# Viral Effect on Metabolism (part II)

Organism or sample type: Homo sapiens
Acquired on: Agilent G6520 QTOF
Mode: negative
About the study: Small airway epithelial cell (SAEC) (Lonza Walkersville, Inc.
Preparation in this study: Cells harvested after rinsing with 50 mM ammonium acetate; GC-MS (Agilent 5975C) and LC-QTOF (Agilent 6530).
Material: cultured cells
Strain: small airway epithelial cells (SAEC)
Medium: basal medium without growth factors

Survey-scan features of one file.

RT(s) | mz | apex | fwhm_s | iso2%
287 | 341.109 | 4.5e5 | 64 | 3
287 | 164.071 | 4.0e4 | 31 | -
287 | 506.187 | 8.1e3 | 17 | -
288 | 401.128 | 3.3e4 | 29 | 5
288 | 363.090 | 2.8e4 | 56 | -
288 | 399.072 | 4.1e3 | 29 | -
288 | 423.108 | 3.7e3 | 20 | -
292 | 1152.709 | 8.9e3 | 31 | -
292 | 165.075 | 4.3e3 | 33 | -
293 | 239.077 | 8.4e3 | 34 | -
294 | 490.158 | 7.1e3 | 14 | 10
295 | 404.103 | 3.4e4 | 24 | 6
295 | 545.197 | 1.7e4 | 15 | 7
295 | 1151.706 | 1.3e4 | 32 | -
296 | 157.123 | 5.1e4 | 27 | -
296 | 567.179 | 4.3e3 | 15 | -
297 | 148.044 | 1.6e4 | 38 | -
299 | 114.056 | 3.2e4 | 55 | -
301 | 138.019 | 8.9e3 | 13 | -
302 | 415.152 | 3.7e3 | 27 | -
303 | 203.082 | 9.1e4 | 29 | -
306 | 204.085 | 1.3e4 | 30 | -
309 | 129.056 | 1.3e4 | 44 | -
309 | 143.107 | 6.4e3 | 56 | -
309 | 844.603 | 4.4e3 | 20 | -
310 | 225.068 | 8.0e3 | 29 | -
314 | 599.319 | 1.5e4 | 34 | 10
314 | 843.593 | 5.5e3 | 18 | -
314 | 839.562 | 4.4e3 | 17 | -
316 | 840.573 | 1.3e4 | 17 | -
317 | 842.589 | 1.1e4 | 18 | -
317 | 838.558 | 8.8e3 | 17 | -
317 | 836.542 | 6.6e3 | 19 | -
318 | 249.032 | 6.1e3 | 26 | -
319 | 247.046 | 1.2e4 | 37 | -
319 | 834.525 | 4.5e3 | 18 | -
322 | 812.543 | 3.4e4 | 19 | -
322 | 814.557 | 2.3e4 | 19 | -
325 | 810.526 | 1.7e4 | 23 | -
332 | 788.543 | 1.3e5 | 22 | 12
334 | 786.528 | 8.8e4 | 23 | -
334 | 808.510 | 6.1e3 | 28 | -
337 | 784.511 | 1.2e4 | 24 | -
337 | 187.134 | 4.3e3 | 51 | -
339 | 746.531 | 5.0e3 | 27 | -
346 | 760.512 | 1.2e5 | 24 | 13
349 | 782.493 | 8.0e3 | 26 | -
352 | 758.496 | 3.9e4 | 24 | -
353 | 718.501 | 5.0e3 | 23 | -
355 | 135.031 | 4.2e3 | 42 | -
356 | 61.989 | 4.4e3 | 42 | -
360 | 249.023 | 3.9e3 | 11 | -
361 | 732.481 | 3.1e4 | 24 | 14
377 | 249.027 | 5.0e3 | 23 | -
392 | 172.958 | 9.7e3 | 194 | -
393 | 248.972 | 1.3e4 | 321 | -
398 | 154.947 | 5.6e3 | 186 | -
399 | 233.045 | 7.9e3 | 132 | -
400 | 249.030 | 6.5e3 | 26 | -
405 | 267.076 | 4.8e3 | 72 | -
413 | 247.047 | 1.2e4 | 67 | -
419 | 180.066 | 1.4e4 | 61 | -
421 | 249.032 | 6.5e3 | 30 | -
424 | 118.051 | 1.0e4 | 85 | -
435 | 343.093 | 5.5e3 | 62 | -
448 | 314.115 | 1.3e4 | 53 | -
448 | 109.041 | 6.7e3 | 92 | -
449 | 145.062 | 7.4e5 | 93 | -
449 | 147.066 | 6.4e3 | 91 | -
449 | 330.095 | 3.9e3 | 45 | -
450 | 329.086 | 2.5e4 | 51 | -
450 | 128.037 | 2.2e4 | 91 | -
451 | 127.051 | 6.7e4 | 92 | -
452 | 481.162 | 1.4e4 | 49 | 5
453 | 146.064 | 4.5e4 | 93 | -
453 | 497.136 | 8.3e3 | 47 | -
454 | 313.112 | 9.4e4 | 52 | -
457 | 357.132 | 1.4e4 | 56 | -
465 | 351.070 | 4.3e3 | 55 | -
468 | 183.017 | 8.7e3 | 64 | 11
469 | 167.043 | 3.1e4 | 66 | -
472 | 982.993 | 6.8e4 | 4 | 3
472 | 1176.235 | 9.7e3 | 4 | -
472 | 335.094 | 7.1e3 | 56 | -
472 | 1034.992 | 3.7e3 | 8 | -
473 | 286.101 | 4.6e3 | 87 | -
482 | 121.029 | 4.5e3 | 76 | -
486 | 371.071 | 6.5e3 | 47 | -
489 | 218.994 | 5.6e3 | 41 | -
511 | 205.018 | 1.4e4 | 45 | -
512 | 203.020 | 3.6e4 | 45 | -
513 | 227.065 | 5.1e3 | 95 | -
518 | 260.978 | 4.4e3 | 32 | -
523 | 214.045 | 3.8e3 | 36 | -
525 | 463.100 | 7.5e3 | 15 | 46
526 | 405.140 | 7.8e3 | 15 | 9
527 | 247.041 | 1.8e4 | 107 | 43
534 | 261.058 | 6.1e3 | 79 | -
536 | 311.024 | 6.8e3 | 53 | -
538 | 571.103 | 4.2e3 | 67 | 56
540 | 513.144 | 1.5e4 | 30 | 21
541 | 392.159 | 2.0e4 | 40 | -
541 | 773.225 | 6.4e3 | 33 | -
541 | 1033.307 | 4.2e3 | 31 | -
543 | 995.351 | 3.9e3 | 45 | -
544 | 475.189 | 1.8e5 | 35 | 13
549 | 497.171 | 3.3e5 | 103 | 12
549 | 758.254 | 1.6e4 | 101 | -
556 | 154.062 | 8.4e4 | 75 | 1
557 | 218.103 | 5.8e3 | 54 | -
558 | 414.141 | 7.0e3 | 46 | -
563 | 212.021 | 5.2e3 | 70 | -
568 | 131.046 | 7.4e3 | 69 | -
574 | 955.972 | 7.5e3 | 100 | -
576 | 353.007 | 2.9e4 | 52 | -
580 | 671.046 | 1.1e4 | 43 | -
580 | 556.132 | 9.3e3 | 69 | -
581 | 297.047 | 7.4e4 | 65 | -
581 | 355.005 | 2.0e4 | 54 | -
581 | 92.928 | 4.6e3 | 46 | -
581 | 524.298 | 4.3e3 | 20 | -
581 | 354.011 | 3.7e3 | 51 | -
582 | 295.050 | 2.0e5 | 64 | -
582 | 410.966 | 1.3e4 | 44 | 100
582 | 470.922 | 7.6e3 | 40 | -
582 | 558.129 | 4.3e3 | 65 | -
583 | 817.208 | 1.1e4 | 65 | -
583 | 731.002 | 6.2e3 | 40 | 56
583 | 414.962 | 5.0e3 | 47 | -
584 | 468.924 | 6.3e3 | 39 | -
584 | 472.919 | 4.2e3 | 41 | -
585 | 613.087 | 2.4e4 | 52 | -
585 | 296.052 | 2.1e4 | 60 | -
585 | 557.126 | 2.0e4 | 66 | -
585 | 931.128 | 4.8e3 | 46 | -
585 | 729.005 | 4.8e3 | 37 | -
586 | 675.041 | 4.8e3 | 43 | -
587 | 173.104 | 1.7e4 | 49 | -
587 | 673.043 | 1.2e4 | 44 | -
588 | 617.083 | 4.7e3 | 52 | -
588 | 411.202 | 4.4e3 | 53 | 18
589 | 873.169 | 9.6e3 | 51 | -
589 | 299.049 | 4.4e3 | 46 | -
589 | 649.301 | 4.2e3 | 70 | -
591 | 615.085 | 1.8e4 | 54 | -
591 | 261.062 | 4.3e3 | 9 | -
592 | 555.129 | 4.4e4 | 67 | -
592 | 815.210 | 2.3e4 | 63 | -
592 | 187.042 | 2.1e4 | 96 | -
592 | 875.167 | 8.5e3 | 51 | -
592 | 933.125 | 6.0e3 | 43 | -
593 | 186.045 | 5.8e3 | 89 | -
594 | 131.081 | 4.4e3 | 68 | -
594 | 991.084 | 3.7e3 | 41 | -
595 | 816.213 | 7.0e3 | 64 | -
595 | 1133.251 | 4.1e3 | 50 | 92
596 | 818.210 | 3.8e3 | 66 | -
597 | 374.989 | 7.0e3 | 36 | -
597 | 1075.291 | 7.0e3 | 62 | 56
597 | 377.049 | 5.1e3 | 37 | -
597 | 376.987 | 4.7e3 | 33 | -
599 | 317.031 | 1.8e4 | 50 | 43
601 | 635.069 | 3.7e3 | 13 | 69
602 | 357.021 | 6.2e3 | 6 | -
602 | 171.027 | 5.3e3 | 28 | -
603 | 837.192 | 4.3e3 | 17 | 60
603 | 661.096 | 4.2e3 | 21 | -
604 | 349.104 | 1.1e4 | 18 | -
604 | 577.111 | 8.6e3 | 18 | -
604 | 371.085 | 4.8e3 | 16 | -
606 | 579.162 | 7.3e3 | 4 | -
609 | 433.183 | 5.4e3 | 35 | -
614 | 505.080 | 3.8e3 | 37 | -
615 | 320.096 | 1.4e4 | 41 | -
615 | 423.078 | 9.5e3 | 41 | -
616 | 136.007 | 5.0e3 | 44 | -
617 | 483.099 | 5.6e3 | 40 | -
618 | 319.094 | 1.0e5 | 43 | -
619 | 507.062 | 4.9e3 | 41 | -
621 | 401.096 | 2.2e4 | 40 | -
621 | 863.216 | 1.1e4 | 34 | -
621 | 321.092 | 7.3e3 | 43 | -
622 | 780.236 | 5.8e3 | 33 | 21
623 | 425.060 | 3.7e3 | 42 | -
624 | 237.091 | 2.1e6 | 107 | 5
624 | 885.198 | 6.9e3 | 34 | -
624 | 661.171 | 3.8e3 | 15 | -
625 | 757.252 | 5.0e4 | 102 | -
625 | 1017.333 | 2.3e4 | 99 | -
625 | 779.233 | 1.8e4 | 32 | -
625 | 579.172 | 1.1e4 | 28 | -
625 | 1123.297 | 5.5e3 | 30 | 31
625 | 907.180 | 4.7e3 | 33 | -
625 | 337.051 | 3.7e3 | 45 | -
626 | 519.153 | 4.9e4 | 36 | 14
626 | 341.076 | 3.3e4 | 41 | -
626 | 240.092 | 1.1e4 | 108 | -
626 | 1039.315 | 7.6e3 | 30 | -
627 | 259.073 | 1.5e5 | 43 | -
627 | 388.115 | 1.2e4 | 43 | -
